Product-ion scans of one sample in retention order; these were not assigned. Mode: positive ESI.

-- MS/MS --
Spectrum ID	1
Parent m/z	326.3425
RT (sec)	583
Mass  rel_int
88.076  15
97.028  2
184.073  7
264.266  3
284.286  2
324.332  3
326.341  100

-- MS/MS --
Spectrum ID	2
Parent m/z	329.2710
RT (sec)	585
Mass  rel_int
124.998  16
184.073  100
236.236  19
264.267  39
265.269  6

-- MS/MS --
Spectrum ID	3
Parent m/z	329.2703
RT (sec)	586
Mass  rel_int
82.066  3
86.096  9
98.983  2
104.105  2
125.000  14
184.073  100
185.075  6
236.238  45
237.242  7
256.265  2
264.267  19
265.273  6
286.299  2

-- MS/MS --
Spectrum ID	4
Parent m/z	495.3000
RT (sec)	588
Mass  rel_int
494.567  13
495.300  100
495.570  5

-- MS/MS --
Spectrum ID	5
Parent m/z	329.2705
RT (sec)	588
Mass  rel_int
82.065  3
86.096  11
98.984  2
124.999  27
143.008  2
184.073  100
185.075  7
236.237  49
237.242  9
256.265  2
264.269  21
265.271  4
326.341  11
327.346  37

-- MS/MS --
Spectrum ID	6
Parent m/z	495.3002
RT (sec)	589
Mass  rel_int
184.075  2
201.149  1
270.316  2
492.544  2
493.352  2
493.555  2
495.299  100

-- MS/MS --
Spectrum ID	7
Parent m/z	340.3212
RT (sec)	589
Mass  rel_int
82.066  5
86.097  8
98.984  2
124.999  24
184.073  100
185.075  6
236.238  54
237.241  9
254.284  5
256.264  3
264.269  17
265.273  4

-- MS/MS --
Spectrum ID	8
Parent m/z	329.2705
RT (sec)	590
Mass  rel_int
82.067  4
86.097  8
125.000  25
184.073  100
185.076  7
236.237  43
237.240  10
256.263  2
264.270  11
265.272  4
286.304  2
326.342  8
327.344  32

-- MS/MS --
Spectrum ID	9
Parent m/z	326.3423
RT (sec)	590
Mass  rel_int
74.060  2
86.097  4
124.999  7
184.073  31
236.237  17
264.269  5
266.280  2
284.295  100
285.299  20
286.299  3
324.326  14
326.342  82

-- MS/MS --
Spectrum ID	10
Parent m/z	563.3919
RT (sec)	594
Mass  rel_int
127.110  2
184.073  2
243.159  3
271.190  5
293.209  14
294.213  3
321.240  8
419.275  7
447.308  7
448.310  2
453.358  4
475.340  15
476.341  5
563.392  100

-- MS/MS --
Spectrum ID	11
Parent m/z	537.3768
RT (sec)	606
Mass  rel_int
109.099  4
155.069  8
264.268  17
281.136  6
282.280  6
355.287  9
383.317  25
384.324  6
405.296  10
411.347  9
433.330  4
434.334  5
535.362  8
537.376  100

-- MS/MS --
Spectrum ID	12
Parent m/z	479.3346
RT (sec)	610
Mass  rel_int
95.083  5
109.102  9
201.146  9
257.174  15
264.269  5
271.194  8
293.170  5
327.255  9
337.276  10
341.273  5
369.302  33
370.306  7
391.281  8
479.334  100

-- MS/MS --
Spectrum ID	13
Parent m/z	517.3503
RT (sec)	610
Mass  rel_int
135.117  2
184.075  2
215.128  16
237.111  9
243.159  3
263.237  3
369.300  3
407.316  28
408.318  10
409.323  2
429.299  14
430.305  5
515.400  3
517.351  100

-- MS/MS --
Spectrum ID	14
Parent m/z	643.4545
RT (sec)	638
Mass  rel_int
245.157  9
273.188  9
317.208  18
318.215  4
319.224  3
327.253  7
328.258  3
355.286  4
443.276  8
533.423  2
555.402  11
556.406  4
557.419  3
643.454  100

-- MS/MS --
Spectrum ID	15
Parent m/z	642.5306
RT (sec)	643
Mass  rel_int
289.177  100
290.182  17
291.190  11
311.261  11
317.207  25
327.252  13
353.270  11
355.282  30
356.288  13
415.247  41
416.253  13
533.418  13
555.402  46
556.404  23

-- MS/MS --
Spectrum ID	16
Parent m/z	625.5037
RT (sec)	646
Mass  rel_int
155.143  7
325.237  5
327.253  33
328.257  7
353.269  20
381.300  9
435.347  8
491.410  11
519.440  8
540.006  12
558.017  5
622.029  100
622.474  10
623.032  26

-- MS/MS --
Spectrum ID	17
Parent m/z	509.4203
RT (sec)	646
Mass  rel_int
224.237  10
225.240  2
236.237  100
237.241  18
252.267  4
254.248  16
255.250  2
264.269  33
265.271  7
282.279  5
474.466  2
492.476  3

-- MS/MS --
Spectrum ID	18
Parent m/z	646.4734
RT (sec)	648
Mass  rel_int
275.201  16
285.241  11
293.208  21
313.274  10
319.225  29
321.241  11
327.254  20
355.284  14
419.279  11
473.324  9
529.387  16
557.418  17
643.456  9
646.475  100

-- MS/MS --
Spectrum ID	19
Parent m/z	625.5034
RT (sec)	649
Mass  rel_int
183.175  6
327.253  46
328.256  9
353.270  4
407.315  15
408.320  4
477.989  4
519.441  14
520.445  5
535.436  3
540.005  13
558.017  4
622.028  100
623.031  27

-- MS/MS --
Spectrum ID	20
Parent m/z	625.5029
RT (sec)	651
Mass  rel_int
183.175  4
279.234  3
327.253  35
328.256  7
407.315  4
413.977  3
475.993  3
477.989  5
519.442  4
535.436  4
540.006  13
558.016  4
622.029  100
623.031  25

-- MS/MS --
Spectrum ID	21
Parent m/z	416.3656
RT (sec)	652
Mass  rel_int
123.079  3
135.082  3
137.059  3
150.067  22
151.074  100
152.081  16
163.074  3
164.083  2
177.093  5
191.107  21
192.111  5
205.120  4
416.365  33

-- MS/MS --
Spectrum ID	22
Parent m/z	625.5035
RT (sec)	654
Mass  rel_int
327.253  4
355.286  3
393.970  2
415.971  2
475.993  2
477.990  4
540.005  12
558.018  4
622.029  100
623.031  24

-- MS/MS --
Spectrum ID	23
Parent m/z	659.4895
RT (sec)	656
Mass  rel_int
193.121  22
235.168  13
259.173  100
260.177  17
287.204  13
289.213  13
291.195  14
355.284  18
383.315  42
384.320  17
409.329  15
437.364  21
657.499  28
659.484  20

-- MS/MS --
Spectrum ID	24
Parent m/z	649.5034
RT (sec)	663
Mass  rel_int
277.215  5
321.242  7
327.250  5
355.286  33
356.289  9
381.297  4
383.311  4
421.297  8
475.334  5
531.405  7
561.452  8
646.480  7
647.487  100
649.500  26

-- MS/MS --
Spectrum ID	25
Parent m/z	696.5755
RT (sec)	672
Mass  rel_int
95.089  41
184.075  48
273.189  63
275.206  62
285.248  40
313.183  82
327.257  52
383.314  100
415.240  44
419.279  44
439.256  42
537.454  52
549.483  47
565.479  70

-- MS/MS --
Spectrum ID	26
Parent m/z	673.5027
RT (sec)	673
Mass  rel_int
184.072  6
265.176  3
273.187  10
275.200  7
319.223  12
355.282  7
381.299  6
383.315  4
391.244  3
419.274  4
445.293  5
585.450  6
671.485  6
673.500  100

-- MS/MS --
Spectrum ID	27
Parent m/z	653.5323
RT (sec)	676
Mass  rel_int
95.084  5
109.102  5
135.118  5
211.203  7
355.283  100
356.286  18
357.286  8
407.312  13
408.321  7
409.339  7
423.310  7
547.468  16
548.480  9
563.473  12

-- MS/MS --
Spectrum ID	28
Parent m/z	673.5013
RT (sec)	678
Mass  rel_int
95.086  4
184.074  5
319.222  16
321.244  4
355.278  7
381.301  4
383.316  4
391.255  4
407.311  4
419.280  4
445.284  5
563.461  4
585.455  6
673.500  100

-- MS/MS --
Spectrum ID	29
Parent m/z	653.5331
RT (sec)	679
Mass  rel_int
147.118  7
211.204  8
279.230  8
313.269  8
355.285  100
356.289  23
379.285  17
381.303  7
383.318  16
407.316  10
547.478  17
563.467  16
564.465  7
650.501  11

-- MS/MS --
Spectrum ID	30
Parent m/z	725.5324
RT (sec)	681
Mass  rel_int
184.074  6
279.233  4
319.224  13
407.315  6
445.290  4
637.483  6
723.514  5
725.531  100

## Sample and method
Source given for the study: food metagenome
Instrument: maXis
Material: beverage
Method: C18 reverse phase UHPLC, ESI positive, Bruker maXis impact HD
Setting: liquid
Food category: beverage_nonalcoholic
Extract: ethanol-water (9:1)
Project: GFOP - Food - Beverage - Data set 1
